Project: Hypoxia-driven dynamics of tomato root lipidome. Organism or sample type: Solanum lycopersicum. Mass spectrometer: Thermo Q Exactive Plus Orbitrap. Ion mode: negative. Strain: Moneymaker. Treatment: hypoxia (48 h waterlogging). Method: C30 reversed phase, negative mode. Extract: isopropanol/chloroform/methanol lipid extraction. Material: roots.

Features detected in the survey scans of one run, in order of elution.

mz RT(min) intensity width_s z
595.422 13.27 1.3e5 12 1
752.536 13.27 8.6e4 9 -
756.519 13.30 4.4e5 11 1
771.519 13.30 1.9e5 14 -
710.467 13.33 3.9e5 11 1
664.478 13.33 2.9e5 11 1
768.519 13.33 7.9e4 13 1
146.922 13.38 2.4e5 100 -
707.488 13.38 1.4e5 14 1
835.559 13.40 1.0e5 13 1
859.535 13.46 4.9e5 11 1
756.564 13.46 1.8e5 11 1
824.547 13.46 7.1e4 14 1
870.541 13.46 5.7e4 11 1
776.545 13.48 3.0e5 13 1
112.980 13.48 1.5e5 8 -
158.911 13.48 5.8e4 16 -
798.529 13.51 1.9e5 11 1
112.946 13.51 1.1e5 11 -
112.988 13.54 1.2e5 35 -
721.504 13.54 1.0e5 10 1
680.488 13.54 8.6e4 11 1
683.466 13.56 3.4e5 24 -
136.890 13.56 1.3e5 21 -
115.923 13.56 6.1e4 21 -
158.981 13.56 5.9e4 38 -
693.451 13.56 5.2e4 40 -
739.541 13.59 2.6e5 11 -
786.574 13.59 1.3e5 13 1
873.550 13.59 8.7e4 13 1
181.086 13.59 8.7e4 225 -
484.250 13.59 6.9e4 10 -
212.849 13.59 6.4e4 19 -
439.252 13.59 5.7e4 10 -
772.514 13.62 4.7e5 13 1
145.050 13.62 3.7e5 131 -
113.023 13.62 2.5e5 30 -
114.989 13.62 1.1e5 32 -
127.039 13.62 9.7e4 84 -
158.968 13.62 9.5e4 36 -
